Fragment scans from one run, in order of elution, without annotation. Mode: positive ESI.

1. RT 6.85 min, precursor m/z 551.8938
+++ 50-100%: 81.023 99.083 117.088 138.961 157.105 175.131 176.133 187.038 216.154 233.176 302.169 306.777 309.201 451.393 543.883 547.098 548.305
++ 15-50%: 186.122 188.931 273.181 298.344 305.919 317.188 496.263 505.337 520.749 546.808 549.244

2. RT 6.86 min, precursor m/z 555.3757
+++ 50-100%: 555.376
++ 15-50%: 117.091 244.160
+ 0-15%: 140.069 175.115 186.126 200.133 227.037 233.162 272.151 329.201 367.320 369.324 370.332 418.798 425.133 429.294 431.041 444.940 445.294 450.208 502.458 505.331 506.338 546.193 550.529 551.623 552.368 552.594 553.809

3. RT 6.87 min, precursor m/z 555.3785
+++ 50-100%: 555.374
+ 0-15%: 81.030 99.080 117.094 162.013 177.052 177.136 206.993 211.116 215.141 232.093 283.080 293.936 313.199 331.213 332.210 336.868 337.104 351.000 385.179 392.904 430.907 454.396 467.228 473.337 488.280 498.240 507.102 512.966 549.431

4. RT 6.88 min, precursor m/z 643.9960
+++ 50-100%: 199.155 203.061 221.063 274.090 320.150 325.150 337.105 388.923 402.290 442.113 514.433 516.918 543.118 567.277 599.461 619.044 642.250 642.407
++ 15-50%: 231.169 233.030 430.059 498.393 602.031 619.010 641.463

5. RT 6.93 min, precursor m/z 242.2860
+++ 50-100%: 242.287
++ 15-50%: 85.101
+ 0-15%: 74.929 115.073 141.043 158.018 163.095 174.950 191.074 195.992

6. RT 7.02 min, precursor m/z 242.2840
+++ 50-100%: 242.287
+ 0-15%: 143.962

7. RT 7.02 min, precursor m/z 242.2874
+++ 50-100%: 242.285
+ 0-15%: 80.947 86.101 95.085 127.144 155.122 159.006 178.964 194.100 198.098 198.956 226.091

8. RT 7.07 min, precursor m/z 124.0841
+++ 50-100%: 124.087
+ 0-15%: 83.063 84.042 107.064 116.966

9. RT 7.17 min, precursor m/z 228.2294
+++ 50-100%: 228.231
+ 0-15%: 83.084 145.936 168.064 178.012 191.100

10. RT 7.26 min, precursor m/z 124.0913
+++ 50-100%: 83.068 84.947 115.963 116.959

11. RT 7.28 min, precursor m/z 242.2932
+++ 50-100%: 85.100 90.979 130.967 145.055 184.892 213.912 226.182

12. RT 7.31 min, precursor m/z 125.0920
+++ 50-100%: 83.063 102.972

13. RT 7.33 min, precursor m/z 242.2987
+++ 50-100%: 77.015 83.087 95.049
++ 15-50%: 90.977

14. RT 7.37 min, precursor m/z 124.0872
+++ 50-100%: 124.087
+ 0-15%: 108.039

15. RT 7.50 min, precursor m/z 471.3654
+++ 50-100%: 471.372
+ 0-15%: 80.949 117.093 136.012 206.151 226.166 240.150 251.045 268.964 297.118 305.204 310.295 310.842 324.299 336.926 338.115 342.922 345.231 346.777 350.820 377.131 433.286 468.891

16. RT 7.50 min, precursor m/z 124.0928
+++ 50-100%: 83.062

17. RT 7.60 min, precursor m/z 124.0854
+++ 50-100%: 124.086
+ 0-15%: 84.044 116.974

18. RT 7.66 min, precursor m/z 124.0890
+++ 50-100%: 124.087
+ 0-15%: 83.060 84.044 108.080 116.971 121.968

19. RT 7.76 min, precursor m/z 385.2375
+++ 50-100%: 385.240
+ 0-15%: 113.060 145.103 184.867 196.864 216.922 255.846 266.086 273.185 301.025 326.122 336.802 338.344 339.349 366.226 381.322 383.256 383.282 383.309

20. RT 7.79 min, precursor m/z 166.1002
+++ 50-100%: 124.087 166.098
+ 0-15%: 84.047 110.072 125.106 149.043

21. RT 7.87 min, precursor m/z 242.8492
+++ 50-100%: 85.078 175.096 176.016 185.896 202.900
++ 15-50%: 241.118

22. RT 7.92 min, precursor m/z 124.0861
+++ 50-100%: 124.087
+ 0-15%: 115.957

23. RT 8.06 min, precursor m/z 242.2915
+++ 50-100%: 85.100 107.959 174.018 184.889 210.892 216.056
++ 15-50%: 86.105 233.904

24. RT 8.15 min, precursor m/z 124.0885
+++ 50-100%: 124.087
+ 0-15%: 83.060 107.058 115.965 116.972

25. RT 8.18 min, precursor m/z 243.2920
+++ 50-100%: 99.112 135.113 204.106
++ 15-50%: 84.088 216.081

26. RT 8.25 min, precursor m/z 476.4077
+++ 50-100%: 476.412
+ 0-15%: 80.942 132.998 152.013 171.010 242.831 249.072 250.857 274.811 275.095 283.171 296.185 296.864 306.123 307.109 343.774 348.831 363.171 364.804 398.035 398.726 416.169 419.227 452.773 453.977 467.341 474.472

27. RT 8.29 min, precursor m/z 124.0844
+++ 50-100%: 124.087
+ 0-15%: 83.062 84.957 97.067

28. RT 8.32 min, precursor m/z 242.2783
+++ 50-100%: 84.889 107.055 126.023 132.071 150.104 184.889 215.886

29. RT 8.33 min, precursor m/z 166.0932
+++ 50-100%: 124.087 166.095
+ 0-15%: 80.947 81.042 98.918 107.062 125.073 126.076 148.086 151.021

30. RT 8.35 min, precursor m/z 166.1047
+++ 50-100%: 124.086
+ 0-15%: 83.061 84.047 109.001 125.047 125.069 125.085 126.047 148.085 149.074

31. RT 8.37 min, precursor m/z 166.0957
+++ 50-100%: 166.098
++ 15-50%: 124.087
+ 0-15%: 84.043 110.051 123.094 125.071 125.091 137.079 148.087 149.064 149.086 151.011

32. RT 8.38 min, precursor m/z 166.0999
+++ 50-100%: 124.087 166.098
+ 0-15%: 85.033 124.021 125.070 125.091 149.084

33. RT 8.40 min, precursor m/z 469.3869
+++ 50-100%: 469.387
+ 0-15%: 80.949 137.061 162.886 162.904 178.997 182.895 184.883 185.890 190.901 211.016 232.895 264.934 270.976 284.820 285.227 285.810 300.989 303.831 341.169 342.747 353.776 369.333 382.252 455.293 467.287 467.541

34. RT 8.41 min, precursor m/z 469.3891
+++ 50-100%: 469.388
++ 15-50%: 284.814
+ 0-15%: 107.967 115.963 162.915 180.916 184.133 184.889 200.858 200.951 203.809 216.928 218.921 222.997 228.204 243.073 252.880 253.020 285.804 312.962 315.154 320.891 341.904 346.783 350.817 352.918 353.820 354.800 365.826 388.809 427.960 432.818 439.845 447.275 467.304 467.364

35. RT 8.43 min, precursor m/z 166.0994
+++ 50-100%: 124.086 166.097
++ 15-50%: 125.086
+ 0-15%: 85.036 106.063 107.061 125.069 138.102 151.011

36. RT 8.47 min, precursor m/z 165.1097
+++ 50-100%: 124.086
++ 15-50%: 165.112
+ 0-15%: 84.040 95.023 125.063 147.077

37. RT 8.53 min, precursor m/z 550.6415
+++ 50-100%: 298.348
++ 15-50%: 296.343
+ 0-15%: 99.075 108.087 157.103 190.881 190.901 226.951 254.142 256.132 268.306 287.192 297.263 299.351 300.833 305.072 340.234 371.237 384.742 414.784 416.180 431.086 438.222 467.725 505.660 523.949 548.343 548.622

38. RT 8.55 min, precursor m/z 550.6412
+++ 50-100%: 298.349
++ 15-50%: 234.011 242.894 253.189 267.169 295.897 296.254 296.328 297.351 299.349 333.229 384.746 404.746 504.670 548.377
+ 0-15%: 81.031 87.047 150.935 184.886 187.065 189.075 190.902 224.934 281.264 282.286 291.196 334.973 434.468 436.729 439.281 444.796 465.153 507.107 547.361 548.657

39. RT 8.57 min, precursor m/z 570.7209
+++ 50-100%: 570.724
++ 15-50%: 184.887 273.185
+ 0-15%: 81.029 87.044 90.977 133.983 140.066 155.960 191.033 193.142 215.147 233.177 247.830 252.877 255.957 281.154 284.816 286.814 308.843 335.008 342.768 346.777 347.793 362.950 371.172 379.730 402.747 404.733 417.779 525.681 551.376 553.497 568.363 568.582 568.866

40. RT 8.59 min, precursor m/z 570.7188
+++ 50-100%: 570.715
++ 15-50%: 186.123
+ 0-15%: 82.947 90.981 99.045 151.110 165.086 173.134 184.889 190.885 196.889 204.889 243.065 244.172 261.712 268.939 285.809 300.306 302.708 336.247 342.771 371.239 400.725 408.997 410.783 435.911 447.276 453.289 478.529 505.285 506.311 509.232 527.254 568.569

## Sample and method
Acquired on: impact
Method: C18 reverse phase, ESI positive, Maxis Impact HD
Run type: blank
Study: Malawi Legume Study
Accession: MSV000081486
